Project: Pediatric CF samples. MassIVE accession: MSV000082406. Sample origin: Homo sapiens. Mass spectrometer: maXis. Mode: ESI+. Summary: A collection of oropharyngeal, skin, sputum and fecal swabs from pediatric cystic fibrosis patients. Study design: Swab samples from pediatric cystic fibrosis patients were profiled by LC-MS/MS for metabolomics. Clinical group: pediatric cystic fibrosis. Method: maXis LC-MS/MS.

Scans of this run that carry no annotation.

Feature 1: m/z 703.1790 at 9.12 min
365.1346 999
701.4255 623
351.0696 421
701.4619 403
687.4828 366
425.1449 355
163.0763 312
369.0840 299
175.1334 272
215.1415 262
699.4618 251
117.0916 235
367.0635 230
377.3240 226
233.1745 214
505.3358 187
611.3394 181
423.1325 180

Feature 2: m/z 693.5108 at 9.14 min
115.0756 999
231.1585 337
117.0926 323
691.3701 244
173.1138 215
101.0953 201
691.4637 199
175.1362 193
166.1255 170
233.1720 159
275.1983 159
690.5003 154
621.3987 150
309.2230 148
116.0764 125
283.1756 123
211.1313 121
505.3499 112

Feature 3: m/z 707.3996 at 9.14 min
365.1336 999
707.3984 929
366.1365 461
705.3900 402
317.0037 228
337.1073 191
651.3223 151
357.2613 117
338.1112 110
335.0126 100
649.3319 99
279.0608 98
705.4854 97
149.0651 94
496.3242 88
391.0822 83
438.2797 83
351.0715 82

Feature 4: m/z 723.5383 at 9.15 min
721.3791 999
233.1742 696
175.1332 579
721.4354 313
117.0915 271
291.2253 249
186.1219 236
483.3509 212
465.3521 196
349.2574 169
262.2005 167
176.1360 161
505.3360 143
389.2722 139
407.2988 132
333.2089 130
720.6036 126
137.0961 124

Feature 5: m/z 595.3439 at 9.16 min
595.3432 999
539.2817 190
540.2849 77
465.2059 57
257.0295 36
259.0350 36
483.2233 30
258.0299 19
239.0161 15
466.2142 13
541.2930 12
542.2897 11
213.0435 11
592.3279 10
593.3416 10
113.0963 8
158.1182 8
175.0914 7

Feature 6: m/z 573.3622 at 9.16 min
257.0280 999
239.0179 229
211.0216 223
183.0275 201
165.0201 153
258.0294 104
275.0430 69
261.1066 55
167.0344 47
337.1030 44
95.0527 38
103.0502 37
139.0389 36
171.0275 35
365.1313 34
193.0119 32
571.3237 30
109.0760 30

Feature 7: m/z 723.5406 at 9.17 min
175.1335 999
721.3768 699
117.0915 645
115.0775 363
186.1237 333
721.4611 315
215.1450 304
291.2195 292
157.1210 276
233.1714 248
389.2542 228
350.2610 213
542.4317 212
543.4405 209
349.2581 192
204.1510 184
367.2607 183
337.0996 179

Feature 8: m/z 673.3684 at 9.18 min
673.3663 999
407.2036 346
617.3036 137
279.1201 74
408.2128 62
618.3086 57
599.3041 52
600.2961 48
195.0625 47
671.4857 41
409.2152 38
305.0616 33
544.2301 31
460.1848 31
543.2315 31
127.0762 29
407.1349 29
354.0852 27

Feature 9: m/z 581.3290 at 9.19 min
581.3286 999
479.2564 206
407.2076 139
507.2592 97
481.2723 95
103.0393 69
480.2633 62
305.1334 60
223.0278 48
327.2353 46
526.2653 43
251.0097 42
380.2143 42
391.3214 42
414.3811 41
579.3717 40
266.2794 40
270.2260 37

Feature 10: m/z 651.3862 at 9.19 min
337.1041 999
278.9896 963
335.0483 292
296.9975 174
207.0042 169
338.1072 166
409.1225 143
232.9845 109
279.9926 109
250.9938 106
353.0603 104
649.4482 91
211.0905 88
336.0569 87
175.1497 78
298.0037 73
233.9836 73
425.3897 72

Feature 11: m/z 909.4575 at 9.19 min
595.3441 999
596.3423 372
593.3264 129
907.5951 119
594.3432 110
597.3505 90
775.5345 89
107.0865 74
673.3767 72
704.7828 65
773.3870 63
339.3203 62
455.3482 60
260.2087 60
596.0726 59
142.0977 58
563.3583 58
905.5942 55

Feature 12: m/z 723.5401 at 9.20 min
175.1331 999
233.1746 772
117.0913 511
542.4413 446
291.2151 445
447.2920 275
157.1215 264
349.2596 248
721.3768 232
543.4532 226
407.2975 179
505.3305 164
115.0749 151
389.2537 147
234.1784 139
465.3524 124
309.2249 124
166.1243 117

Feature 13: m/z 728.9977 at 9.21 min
728.9945 999
117.0917 343
186.1245 312
233.1738 255
447.2934 222
726.4771 209
505.3340 160
448.2996 153
563.3763 150
621.4168 143
726.5106 139
389.2527 132
175.1310 129
313.1983 128
679.4669 119
727.4951 99
157.1060 93
215.1450 91

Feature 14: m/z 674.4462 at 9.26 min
305.0654 999
323.0746 966
379.1361 916
407.2015 625
277.0707 464
306.0654 251
380.1428 251
435.2051 236
408.2045 218
324.0870 193
512.4279 191
509.2695 187
351.1519 168
333.1387 146
365.1316 127
613.4308 127
279.1236 124
233.0815 115

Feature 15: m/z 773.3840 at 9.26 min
773.3858 999
699.3003 191
769.5048 189
89.0634 177
177.1069 164
265.1223 160
184.0704 148
315.1051 143
770.5032 138
771.5435 128
527.2324 121
489.1770 119
137.1337 113
431.1096 112
531.3091 109
233.1938 104
123.1244 103
369.0848 101

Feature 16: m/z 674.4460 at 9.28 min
305.0638 999
379.1388 711
323.0764 588
277.0701 511
407.2082 361
279.1228 256
435.1955 198
509.2744 187
295.0798 182
380.1400 169
365.1388 166
436.2065 152
671.4499 151
333.1288 146
671.5029 144
281.0337 140
672.4444 134
321.0671 133

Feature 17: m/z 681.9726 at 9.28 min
679.4020 999
680.4084 467
365.1339 354
366.1365 152
337.1051 151
215.0186 131
401.2143 130
345.1507 90
509.4054 63
197.0096 61
227.1285 61
271.0770 46
87.0442 42
338.1132 40
505.3417 34
435.2929 33
289.0921 32
261.2175 31

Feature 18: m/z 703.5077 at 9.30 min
540.4611 999
177.1133 583
541.4639 446
365.1369 359
133.0865 326
117.0896 277
233.1808 244
175.1317 232
701.4367 208
703.5119 178
542.4406 153
701.5086 153
563.3754 148
505.3303 143
341.3405 137
197.1115 132
687.4750 121
700.4711 109

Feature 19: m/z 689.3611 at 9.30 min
689.3628 999
479.2595 824
687.4600 462
686.4524 405
687.4125 244
423.2005 211
497.2731 211
686.9540 196
480.2633 147
321.1293 138
187.0174 105
633.2969 105
197.0050 98
498.2859 87
167.1115 78
273.0926 73
395.2048 73
396.2072 65

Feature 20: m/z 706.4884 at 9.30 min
365.1358 999
133.0854 716
703.5091 635
221.1417 451
177.1141 450
706.4869 422
166.0918 391
541.4665 391
542.4530 346
117.0879 306
283.1712 281
704.5284 212
540.4531 204
703.3789 197
175.0919 196
704.0098 185
687.4722 180
341.3379 179

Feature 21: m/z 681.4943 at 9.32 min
679.3986 999
365.1355 886
337.1033 497
133.0843 403
177.1141 276
401.2119 217
366.1384 196
271.0743 193
457.2800 186
367.1366 147
175.1315 128
327.2041 126
338.1090 125
299.1458 124
345.1607 113
215.0169 98
283.1717 97
309.1880 97

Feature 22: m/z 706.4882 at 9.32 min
365.1335 999
540.4586 403
177.1119 360
706.4805 342
366.1406 307
703.5232 300
541.4723 291
221.1393 277
542.4429 269
302.2132 190
542.4704 177
352.2340 170
704.0101 163
377.3172 161
269.2445 160
133.0879 143
327.2072 142
389.2460 130

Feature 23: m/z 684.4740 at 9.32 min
271.0760 999
345.1571 969
457.2730 937
133.0854 634
243.0818 483
289.0901 483
166.0901 468
177.1100 444
221.1354 416
327.1970 416
402.2150 401
681.4316 399
89.0583 370
203.1239 365
401.2146 355
283.1718 345
681.5043 343
681.9966 339

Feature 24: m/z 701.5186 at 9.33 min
540.4604 999
175.1334 337
541.4628 313
699.4485 215
215.1639 136
111.1148 122
233.1803 120
407.2982 116
291.2215 115
563.3851 102
177.1108 95
157.1258 90
505.3386 86
117.0900 86
685.5057 86
687.4837 86
540.5306 77
378.2926 76

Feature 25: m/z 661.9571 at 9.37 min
133.0854 999
661.9554 506
177.1119 394
89.0605 383
199.1255 269
333.2911 233
421.2296 213
147.1136 207
341.3391 206
653.4621 199
659.5133 183
335.1895 176
353.2145 172
293.2074 158
365.1237 158
378.2204 156
113.0571 152
365.0993 152

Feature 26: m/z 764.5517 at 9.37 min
584.4882 999
585.4879 584
602.5079 397
337.0997 365
586.4943 255
365.1465 252
190.1095 224
761.5754 211
761.4070 192
184.0661 161
338.1161 155
566.4819 151
188.1024 140
172.0941 129
418.3614 128
459.3267 128
317.2808 109
261.1919 104

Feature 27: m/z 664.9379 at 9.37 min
664.9361 999
177.1145 251
661.9527 222
663.3973 207
133.0870 205
180.9888 183
365.1368 152
341.2390 141
662.4240 136
293.1210 130
325.1962 128
401.2174 127
618.4509 127
188.1054 125
197.2262 125
143.1059 112
144.0733 109
421.3524 107

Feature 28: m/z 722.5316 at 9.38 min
233.1688 999
115.0765 912
157.1253 700
387.2310 663
289.1990 604
585.4056 596
173.1173 559
369.2223 503
117.0900 443
586.4215 437
407.2976 423
175.1297 406
377.3191 384
166.0921 372
215.1627 370
719.5159 358
185.1156 356
329.2030 347

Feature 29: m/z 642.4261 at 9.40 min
642.4255 999
325.1960 161
337.1026 149
133.0857 97
311.2178 94
211.1677 92
421.2309 90
640.4632 90
639.4108 88
144.0816 85
310.2267 78
639.4877 65
294.2098 64
487.3638 64
639.9376 64
89.0622 60
169.1979 59
175.1443 58

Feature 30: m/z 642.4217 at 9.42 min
642.4197 999
639.4640 169
133.0831 142
311.2325 135
325.1919 120
283.1754 101
639.3710 93
137.0972 82
398.3971 80
97.0644 78
466.3771 78
188.0992 77
430.2757 77
442.3260 73
191.1774 71
378.2195 71
301.0708 70
111.1177 68

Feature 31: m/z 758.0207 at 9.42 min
758.0172 999
175.1324 445
389.2490 287
117.0902 283
755.5389 258
447.2988 248
505.3405 231
184.0728 210
563.3685 204
755.4330 173
302.7079 168
186.1222 165
233.1714 165
291.2155 163
215.1456 156
622.4257 153
679.4616 151
273.1841 150

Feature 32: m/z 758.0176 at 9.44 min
758.0226 999
755.5362 264
447.2928 234
117.0903 216
175.1333 185
505.3331 171
233.1754 170
302.2102 151
186.1252 129
244.1647 125
563.3710 120
157.1230 119
215.1461 114
621.4229 113
389.2553 111
302.7042 110
755.4397 100
159.1399 96

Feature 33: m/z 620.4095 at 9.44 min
620.4127 999
320.1916 130
477.3689 130
570.3178 129
232.1294 122
617.4304 117
618.4213 106
336.2620 103
421.2430 103
283.1704 102
267.1697 92
337.0996 90
133.0880 89
385.3595 82
89.0637 81
314.2415 81
146.1027 80
617.9330 80

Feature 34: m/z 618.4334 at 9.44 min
133.0851 999
177.1161 645
221.1391 428
456.4008 341
616.4331 335
166.0863 306
615.4271 274
89.0608 272
285.0598 232
355.7968 223
607.9398 223
261.1107 221
337.1045 219
333.1884 215
352.8829 215
476.3239 215
425.3708 204
616.5867 202

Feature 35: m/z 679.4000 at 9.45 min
679.4022 999
365.1343 438
677.3821 319
337.1003 270
338.1037 113
677.4562 102
311.3017 71
371.2806 71
677.5201 70
97.1019 69
275.0939 68
203.1774 66
357.2540 64
366.1331 64
343.1049 61
496.4662 61
509.3878 61
320.1389 58

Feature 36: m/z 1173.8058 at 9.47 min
1173.8047 999
1169.8442 180
1170.8663 169
133.0844 166
608.6807 65
705.3712 62
618.4980 60
609.3619 52
768.3552 52
997.5721 49
125.0898 45
415.2599 45
430.3979 45
861.3846 45
649.2771 41
961.4706 41
598.0663 41
1170.7031 41

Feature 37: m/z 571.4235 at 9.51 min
571.4172 999
133.0832 116
569.4371 110
221.1344 94
568.4183 91
405.3332 78
149.1206 77
232.1230 73
374.2577 73
177.1117 71
365.1356 68
556.4431 64
319.1881 63
159.1132 60
569.5624 60
265.7833 56
554.4361 56
397.2587 54

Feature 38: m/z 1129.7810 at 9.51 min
1129.7853 999
1110.8021 67
125.1327 63
247.1600 59
233.1783 57
485.2931 53
515.2153 52
1125.8372 52
367.2677 51
650.2750 51
1127.8030 48
89.0584 46
269.1675 44
1090.5385 43
1126.7056 43
117.0921 41
429.3806 41
221.1395 41

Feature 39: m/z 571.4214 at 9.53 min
571.4156 999
569.4179 158
261.1101 138
313.3060 127
554.4315 119
166.0883 112
97.1000 104
266.1739 100
195.1180 97
239.1817 92
463.1667 92
377.2065 90
95.0839 88
159.1028 88
278.2516 87
314.7438 85
327.1955 84
555.4237 83

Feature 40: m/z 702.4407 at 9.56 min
313.0178 999
295.0068 998
369.0795 254
223.0235 234
249.0021 188
314.0224 175
267.0131 173
425.1474 98
296.0121 90
276.9995 86
351.0736 57
323.0757 53
177.0151 50
481.2058 48
251.0118 43
224.0281 41
312.9772 38
268.0128 36

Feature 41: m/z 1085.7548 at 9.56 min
1085.7532 999
1081.7948 195
1082.8060 144
707.3931 121
1083.7888 89
286.1732 85
290.8663 73
1073.7480 62
573.3349 60
310.2053 57
341.3473 55
647.3028 52
741.2966 52
111.1161 51
133.0834 49
117.0886 48
135.0867 47
475.3325 47

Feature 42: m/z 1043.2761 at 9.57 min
1041.7238 999
175.1335 201
1039.7545 106
233.1730 105
292.2126 105
418.2929 105
1038.7915 100
425.3258 96
641.4615 92
427.2884 92
1003.5635 89
418.7927 86
101.0959 85
1040.8890 85
1041.6261 84
473.8215 77
465.4669 77
540.4136 75

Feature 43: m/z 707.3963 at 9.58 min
707.3967 999
651.3280 155
365.1371 83
705.3825 50
315.0208 46
333.0372 45
577.2598 41
652.3365 39
595.2712 33
705.4945 31
539.2845 29
366.1347 29
313.0295 26
633.3204 21
248.9991 20
653.3247 20
113.0590 19
287.0268 18

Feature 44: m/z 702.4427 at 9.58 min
295.0081 999
313.0178 652
369.0790 271
223.0255 147
248.9994 141
296.0125 135
267.0120 131
276.9950 87
314.0269 78
311.0072 70
257.0245 56
425.1473 45
292.9933 44
423.2334 38
649.3172 37
677.4589 36
177.0188 35
575.2996 35

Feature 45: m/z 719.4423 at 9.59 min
423.2015 999
264.9999 877
255.0144 737
239.0153 733
367.1352 690
311.0765 684
339.0682 644
667.3312 610
301.0143 570
293.0657 524
283.0068 477
525.2658 464
329.0087 427
227.1273 419
367.0647 383
237.0004 381
321.0698 361
397.2237 339

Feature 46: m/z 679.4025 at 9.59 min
365.1345 999
679.4105 444
337.1072 412
366.1376 336
677.4839 120
676.3723 110
677.3797 105
623.3294 87
676.4579 77
367.1456 74
185.1594 72
251.1631 72
261.2149 67
385.3084 67
155.1086 66
371.2757 65
175.0896 65
521.2945 64

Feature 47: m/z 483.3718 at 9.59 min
483.3723 999
481.3619 161
107.0870 91
310.1689 68
151.0488 58
193.1215 55
464.3861 55
439.3086 50
277.2467 49
105.0340 47
147.1183 44
175.1117 43
247.2003 42
285.1534 41
238.1432 41
319.2240 41
425.2036 40

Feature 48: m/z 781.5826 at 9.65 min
175.1319 999
233.1733 894
291.2179 576
117.0907 542
779.4456 395
679.4516 318
244.1671 278
99.0818 262
447.2988 260
465.3440 258
425.3145 247
115.0764 236
621.4329 234
195.1490 226
389.2532 221
407.2915 220
234.1772 215
273.1842 213

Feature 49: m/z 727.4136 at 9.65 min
727.4142 999
724.3919 238
725.3988 174
313.0179 132
723.3941 82
725.4802 79
135.1188 79
724.9615 78
671.3451 70
725.5571 62
291.2328 60
365.1332 58
653.3420 58
289.1015 57
724.4877 56
625.3425 54
461.2428 53
533.3040 48

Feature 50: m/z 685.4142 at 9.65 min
297.0215 999
315.0333 656
295.0087 550
313.0183 244
223.0189 211
267.0143 208
225.0426 139
296.0149 118
314.0185 103
137.1286 91
379.1334 83
251.0168 80
415.2247 77
316.0347 70
372.1060 67
371.0937 66
222.0077 62
157.1234 61

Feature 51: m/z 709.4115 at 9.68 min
709.4103 999
707.3967 381
653.3503 86
651.3336 45
579.2751 34
654.3558 22
365.1350 19
297.0229 16
597.2907 15
577.2582 14
655.3636 13
298.0249 13
315.0354 12
652.3427 10
595.2769 10
580.2707 9
299.0262 8
633.3166 8

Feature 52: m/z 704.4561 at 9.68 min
315.0335 999
297.0231 981
295.0079 282
371.0956 216
427.1576 212
313.0180 204
225.0392 152
298.0270 129
316.0365 118
267.0115 103
651.3309 100
249.0020 86
251.0173 80
279.0132 75
379.1412 58
269.0299 57
369.0803 57
353.0844 55

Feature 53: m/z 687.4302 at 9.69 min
297.0235 999
315.0326 837
225.0385 265
371.0930 251
251.0183 207
269.0272 202
298.0280 195
316.0382 139
249.0003 109
295.0073 99
685.4953 96
207.0307 96
313.0163 96
279.0121 78
427.1585 74
211.0249 68
179.0351 58
267.0147 57

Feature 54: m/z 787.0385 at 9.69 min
787.0432 999
117.0907 346
784.5667 313
505.3343 275
389.2543 226
233.1720 202
563.3787 199
175.1351 190
679.4591 188
447.2970 174
157.1203 169
621.4241 145
186.1254 137
784.0553 125
215.1449 122
390.2599 121
273.1827 107
737.5034 101

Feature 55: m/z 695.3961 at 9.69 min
695.3981 999
175.1335 251
521.2667 241
109.1015 194
125.0937 181
215.1424 157
399.2347 153
197.1599 148
693.5096 139
183.0995 130
227.1299 124
692.4763 120
680.6797 119
291.2196 118
419.3426 107
155.1070 101
109.0652 97
211.0265 97

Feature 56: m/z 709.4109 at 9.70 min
709.4110 999
707.3956 365
653.3467 101
651.3351 57
337.1028 54
654.3529 41
579.2701 36
297.0219 27
580.2804 21
315.0315 20
633.3234 15
316.0407 15
652.3442 14
365.1349 13
577.2636 13
598.2925 13
597.2852 12
225.0385 12

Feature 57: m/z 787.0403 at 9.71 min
787.0388 999
784.5624 465
117.0907 257
447.2891 257
233.1734 237
186.1234 232
621.4175 217
273.1811 200
393.2971 200
244.1626 194
175.1316 181
563.3748 170
331.2219 162
505.3360 162
389.2487 157
157.1212 155
784.0549 143
679.4575 141

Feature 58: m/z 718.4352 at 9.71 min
423.1991 999
323.1482 446
239.0892 380
295.1551 339
311.0747 332
397.2201 307
367.1376 297
293.0606 295
497.2742 284
311.0011 246
255.0098 187
267.0890 175
325.1990 141
424.2034 127
349.1280 121
239.0193 115
321.0590 115
329.0119 112

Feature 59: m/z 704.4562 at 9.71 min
297.0243 999
315.0335 853
295.0050 266
333.0390 196
371.0916 196
225.0375 169
298.0216 135
323.0752 132
269.0234 123
267.0118 123
313.0197 121
337.1028 119
427.1557 94
483.2193 91
296.0113 90
316.0360 85
651.3356 83
223.0233 75

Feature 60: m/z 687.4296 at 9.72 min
297.0219 999
315.0334 663
295.0056 198
267.0072 177
301.0139 175
687.4392 165
313.0173 161
249.0017 157
229.0342 154
207.0295 137
225.0386 131
286.1119 123
298.0251 112
685.4270 104
321.3687 101
283.0064 99
255.0114 96
133.0915 94

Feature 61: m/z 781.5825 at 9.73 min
233.1740 999
175.1325 836
393.2960 747
779.4582 702
117.0906 585
186.1232 537
291.2161 481
157.1206 427
413.2643 374
447.2908 344
407.3001 330
215.1420 278
273.1836 266
621.4182 245
505.3314 243
244.1660 241
176.1353 238
234.1741 232

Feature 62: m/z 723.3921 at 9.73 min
723.3897 999
337.1061 271
667.3223 112
721.4084 103
413.2672 89
621.3259 51
424.2115 40
721.4866 36
611.2760 33
665.3584 32
622.3210 30
149.0579 28
338.1051 27
593.2585 27
117.0933 26
371.0918 24
175.0740 24
211.1460 24

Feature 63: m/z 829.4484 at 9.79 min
829.4434 999
365.1302 153
483.3701 151
827.5102 129
309.2785 88
827.5688 86
315.0909 81
650.6168 79
113.1018 76
155.1068 75
107.0853 73
177.1104 68
755.3786 68
826.5914 67
235.1596 65
403.0723 65
293.1385 65
519.4222 64

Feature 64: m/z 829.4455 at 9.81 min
829.4481 999
483.3822 275
827.6049 215
309.2734 158
234.1226 120
365.1279 112
252.8765 95
311.2803 95
484.3831 95
794.5414 93
407.2063 90
827.4742 89
486.3749 86
279.0416 84
125.0016 84
133.0987 78
391.3516 75
495.1899 75

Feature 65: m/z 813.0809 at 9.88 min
117.0905 999
175.1316 869
233.1762 824
813.0839 694
291.2150 551
157.1209 512
447.2941 483
407.2961 440
810.5849 400
389.2496 375
115.0748 330
505.3497 302
483.3505 294
177.1127 292
215.1461 290
506.3506 287
811.5377 287
795.5383 269

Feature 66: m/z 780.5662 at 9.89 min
117.0895 999
175.1344 833
233.1722 775
777.5740 764
778.5764 693
780.5630 656
159.1345 546
291.2163 532
99.0781 527
173.1151 461
563.3773 451
337.1075 440
215.1231 427
438.2844 390
273.1879 382
244.1610 366
228.8114 361
293.2157 358

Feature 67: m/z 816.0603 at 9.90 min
816.0615 999
813.5811 415
813.0833 321
389.2503 311
186.1226 265
117.0908 261
215.1442 258
679.4590 245
505.3367 219
175.1297 212
233.1712 210
563.3738 208
291.2152 179
621.4085 161
273.1836 159
244.1641 148
447.2920 134
331.2188 128

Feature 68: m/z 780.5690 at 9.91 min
175.1316 999
233.1766 785
243.1566 603
737.5029 582
117.0905 549
777.5656 546
184.0726 515
100.0851 484
780.5749 476
778.5938 464
337.1167 425
778.4964 422
777.4465 412
447.2874 399
253.8471 361
456.3299 361
186.1230 353
415.8125 348

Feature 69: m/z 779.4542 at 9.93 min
779.4547 999
175.1335 111
233.1756 85
389.2442 73
777.5811 56
117.0899 54
505.3286 50
184.1033 42
679.4523 40
521.2888 40
447.2932 37
737.4945 37
340.0597 36
184.0790 35
338.1087 35
705.3701 35
706.3905 35
337.1025 34

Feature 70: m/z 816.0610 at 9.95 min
816.0624 999
186.1231 360
813.5843 286
244.1655 253
215.1444 243
505.3379 238
175.1323 189
813.0817 188
273.1852 188
117.0919 186
233.1735 173
447.2937 170
389.2502 166
621.4139 152
814.0856 150
563.3784 148
302.2060 135
679.4611 134

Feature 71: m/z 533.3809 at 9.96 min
533.3849 999
531.3799 105
227.1635 81
151.1491 69
90.9708 68
135.1183 68
190.0933 66
162.9078 65
290.0198 64
251.1245 58
278.2465 54
263.1949 54
531.3233 52
145.1011 48
384.2760 48
394.1992 47
465.3673 46
158.1294 46

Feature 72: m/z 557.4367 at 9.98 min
557.4373 999
201.1642 63
221.1495 52
95.0517 50
555.6507 47
303.1482 46
493.6869 45
333.2310 42
211.1287 41
445.3335 41
223.0594 41
351.3033 40
189.1586 40
555.4198 39
520.5017 39
255.2281 38
427.2795 38
298.1385 37

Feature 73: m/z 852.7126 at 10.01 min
283.2619 999
852.7164 321
816.0578 286
284.2758 186
293.2100 179
849.5197 145
275.2005 134
509.3846 134
669.5807 122
653.5899 118
277.2198 111
283.2256 106
513.3983 104
535.3934 103
175.1379 102
850.5548 100
461.2661 96
816.5716 95

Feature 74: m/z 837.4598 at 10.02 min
837.4608 999
309.2773 362
310.2864 135
835.4768 96
311.2982 76
233.1709 72
834.5710 71
834.7026 68
461.2792 64
506.3583 62
835.7061 62
835.5277 62
739.5181 61
491.3719 59
834.4805 58
271.2571 57
265.1637 53
524.4049 52
